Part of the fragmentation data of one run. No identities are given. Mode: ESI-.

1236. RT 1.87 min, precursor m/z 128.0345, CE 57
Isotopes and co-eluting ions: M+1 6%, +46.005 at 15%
128.034:100 101.753:6 86.203:6 79.433:5 65.813:5 62.195:5

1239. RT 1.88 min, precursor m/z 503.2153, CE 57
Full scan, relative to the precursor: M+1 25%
488.045:63 275.102:100 200.247:64 75.821:60 64.859:59 58.718:64

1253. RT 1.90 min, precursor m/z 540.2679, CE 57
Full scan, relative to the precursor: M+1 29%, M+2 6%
312.158:100 119.896:50 89.666:56 85.356:48 84.375:56 82.645:51 68.115:48 50.883:51

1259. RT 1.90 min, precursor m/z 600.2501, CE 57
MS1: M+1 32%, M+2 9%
600.252:100 545.547:62 448.284:73 311.193:71 65.015:64

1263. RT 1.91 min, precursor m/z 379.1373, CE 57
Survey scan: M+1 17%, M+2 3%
227.104:61 199.160:18 183.114:21 151.025:100 136.156:14 117.933:15 65.008:14

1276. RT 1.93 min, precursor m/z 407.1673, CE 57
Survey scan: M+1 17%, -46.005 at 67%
387.144:28 227.104:100 183.113:37 155.963:31 139.069:28

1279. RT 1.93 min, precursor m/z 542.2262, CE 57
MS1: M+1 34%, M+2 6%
358.433:46 314.116:100 238.547:34 227.103:57 209.744:35 135.350:42 118.744:32 118.465:42

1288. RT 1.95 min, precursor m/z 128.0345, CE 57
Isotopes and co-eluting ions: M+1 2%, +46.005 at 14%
128.035:100 123.468:5 102.073:6

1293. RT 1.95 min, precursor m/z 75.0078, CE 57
75.008:100 72.992:5 63.146:3 59.292:3 50.918:3

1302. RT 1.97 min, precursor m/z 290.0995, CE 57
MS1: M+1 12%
206.997:37 80.964:100 61.987:99

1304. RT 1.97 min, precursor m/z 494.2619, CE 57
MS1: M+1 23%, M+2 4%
494.261:100 328.154:37 271.696:33 176.963:39 169.173:34 134.855:34 113.071:36 84.011:35 55.930:31 55.041:34

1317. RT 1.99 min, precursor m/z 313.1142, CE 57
140.952:16 133.050:100 95.486:16

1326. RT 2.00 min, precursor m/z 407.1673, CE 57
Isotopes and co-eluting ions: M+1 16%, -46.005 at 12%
227.103:100 215.830:54 181.898:59 152.979:60 88.968:57 83.025:55 69.997:63 56.042:56

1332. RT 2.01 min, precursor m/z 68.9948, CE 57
68.995:100 67.945:5

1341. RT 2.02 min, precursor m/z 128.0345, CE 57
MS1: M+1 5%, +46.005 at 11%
128.034:100 75.818:8 71.712:9 69.811:8 63.588:7

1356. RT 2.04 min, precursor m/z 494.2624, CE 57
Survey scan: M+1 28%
494.260:100 479.161:29 116.071:41 98.929:27 82.029:28

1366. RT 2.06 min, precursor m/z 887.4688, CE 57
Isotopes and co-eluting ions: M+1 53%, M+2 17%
785.095:84 698.377:100 603.219:86 62.008:91

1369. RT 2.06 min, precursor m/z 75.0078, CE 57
75.008:100 66.289:8 55.378:6 54.524:7 50.788:7

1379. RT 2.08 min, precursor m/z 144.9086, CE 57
92.947:5 80.964:100 79.957:6 74.630:6 54.851:6

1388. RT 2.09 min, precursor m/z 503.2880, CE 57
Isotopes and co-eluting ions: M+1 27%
503.289:100 443.230:22 419.047:22 261.751:26 160.115:23 59.964:17

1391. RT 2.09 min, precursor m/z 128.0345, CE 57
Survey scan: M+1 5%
128.035:100 118.465:9 85.458:9 73.061:9 70.136:9 68.855:8 66.261:8

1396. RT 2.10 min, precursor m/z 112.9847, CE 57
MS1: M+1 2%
112.985:3 68.995:100

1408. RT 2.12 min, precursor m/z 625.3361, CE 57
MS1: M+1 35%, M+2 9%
625.333:100 332.815:28 227.138:25 115.054:23 73.048:26

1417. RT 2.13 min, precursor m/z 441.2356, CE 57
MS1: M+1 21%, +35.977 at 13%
441.238:100 232.305:63 179.450:58 102.886:52 102.164:58 69.569:61

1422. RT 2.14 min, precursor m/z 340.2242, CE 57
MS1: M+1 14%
340.225:100 183.149:24 130.087:14 114.055:13 55.054:8

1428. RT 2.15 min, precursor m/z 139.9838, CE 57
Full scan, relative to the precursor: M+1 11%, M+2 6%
139.984:65 107.860:8 96.053:8 95.934:100

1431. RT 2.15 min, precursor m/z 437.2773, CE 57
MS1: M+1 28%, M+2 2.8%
437.276:100 298.701:23 216.798:24 201.918:24 180.149:23

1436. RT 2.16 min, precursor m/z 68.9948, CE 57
68.995:100

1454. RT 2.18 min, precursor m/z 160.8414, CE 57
160.874:2 160.841:100 160.800:2

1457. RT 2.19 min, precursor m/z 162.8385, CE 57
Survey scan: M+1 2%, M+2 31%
162.885:1 162.870:1 162.863:1 162.839:100 162.799:2

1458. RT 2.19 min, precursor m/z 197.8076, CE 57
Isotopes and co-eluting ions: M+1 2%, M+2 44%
197.808:77 162.838:100 160.841:37

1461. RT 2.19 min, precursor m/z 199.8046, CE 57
199.805:100 164.873:2 164.836:90 162.839:96

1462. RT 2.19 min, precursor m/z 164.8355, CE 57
164.876:2 164.836:100 164.802:1

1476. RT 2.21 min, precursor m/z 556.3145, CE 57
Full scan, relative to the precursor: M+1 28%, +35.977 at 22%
556.315:100 525.288:8 410.366:8 372.005:9 83.888:7

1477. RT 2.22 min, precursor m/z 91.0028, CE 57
52.157:100

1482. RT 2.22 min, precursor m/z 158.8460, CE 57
158.846:100 106.281:2 78.568:2 61.389:1 57.730:1

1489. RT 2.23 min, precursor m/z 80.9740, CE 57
60.526:100

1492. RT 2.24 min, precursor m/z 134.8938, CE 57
134.894:100 99.925:19 75.057:1

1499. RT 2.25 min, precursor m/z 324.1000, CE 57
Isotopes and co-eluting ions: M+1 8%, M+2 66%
152.786:100 80.428:93 71.230:96 50.032:82

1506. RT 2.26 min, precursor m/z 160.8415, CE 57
160.875:2 160.842:100 160.799:1

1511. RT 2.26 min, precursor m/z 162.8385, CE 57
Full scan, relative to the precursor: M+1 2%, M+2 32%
162.883:1 162.871:1 162.863:1 162.839:100 162.802:2

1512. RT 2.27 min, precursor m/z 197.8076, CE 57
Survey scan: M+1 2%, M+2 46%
197.808:81 162.838:100 160.842:36

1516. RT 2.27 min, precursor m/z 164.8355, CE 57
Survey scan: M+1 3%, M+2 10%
164.836:100 148.048:2

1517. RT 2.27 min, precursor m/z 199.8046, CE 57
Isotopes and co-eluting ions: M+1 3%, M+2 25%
199.805:100 164.836:63 162.839:78 69.063:2

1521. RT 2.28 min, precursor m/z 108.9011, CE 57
108.901:100 93.255:24 92.499:26 92.084:28 58.207:27

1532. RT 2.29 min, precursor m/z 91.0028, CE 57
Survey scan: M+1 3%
63.556:100 52.793:100 51.527:79

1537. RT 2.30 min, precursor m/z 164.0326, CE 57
147.044:100 104.939:2 72.008:34

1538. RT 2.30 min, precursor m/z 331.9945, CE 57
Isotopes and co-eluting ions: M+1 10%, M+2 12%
248.032:17 243.857:12 164.071:100 147.045:35 138.989:12

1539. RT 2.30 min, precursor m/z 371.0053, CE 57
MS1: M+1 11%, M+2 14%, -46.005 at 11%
302.281:23 287.044:43 241.039:100 203.082:100 118.930:47 116.050:46 115.152:21 52.944:23

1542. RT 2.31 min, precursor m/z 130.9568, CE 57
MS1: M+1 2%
100.068:100 87.069:97 55.894:90

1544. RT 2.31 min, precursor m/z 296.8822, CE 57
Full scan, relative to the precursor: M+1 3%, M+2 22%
250.100:5 128.959:100 88.209:4 85.616:5 75.319:4 60.315:4 59.892:4 54.447:5

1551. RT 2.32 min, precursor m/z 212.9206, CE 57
139.441:18 128.959:100 74.139:14 73.993:15 57.168:16

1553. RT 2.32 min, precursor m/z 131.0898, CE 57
131.090:100 75.716:4 69.168:4 58.751:4

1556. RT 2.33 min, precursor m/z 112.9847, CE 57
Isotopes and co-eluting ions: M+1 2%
112.985:4 97.998:3 93.777:2 70.645:2 68.995:100

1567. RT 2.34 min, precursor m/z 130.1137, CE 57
130.114:100 108.394:95 94.474:93 86.638:85 75.818:100 53.121:86

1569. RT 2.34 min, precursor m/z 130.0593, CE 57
130.056:100 84.081:48

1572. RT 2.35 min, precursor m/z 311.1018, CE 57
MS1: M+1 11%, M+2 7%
227.140:100 224.029:8 135.168:6 50.908:5

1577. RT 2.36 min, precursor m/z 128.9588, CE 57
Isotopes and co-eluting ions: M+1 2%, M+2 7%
122.803:80 94.621:76 84.722:68 84.496:76 66.271:100 50.228:92

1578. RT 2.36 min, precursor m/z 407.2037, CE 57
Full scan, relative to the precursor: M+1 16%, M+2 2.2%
227.140:100 182.956:11 179.183:12 60.054:11

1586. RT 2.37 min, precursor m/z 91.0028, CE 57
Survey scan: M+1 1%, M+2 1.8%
76.060:100 67.392:86 58.491:77

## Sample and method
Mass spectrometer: Thermo Q Exactive HF hybrid Orbitrap
Treatment: Dofetilide
Run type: medium control
Medium: Brain Heart Infusion
Dose: 20 µM
Material: bacterial growth medium
This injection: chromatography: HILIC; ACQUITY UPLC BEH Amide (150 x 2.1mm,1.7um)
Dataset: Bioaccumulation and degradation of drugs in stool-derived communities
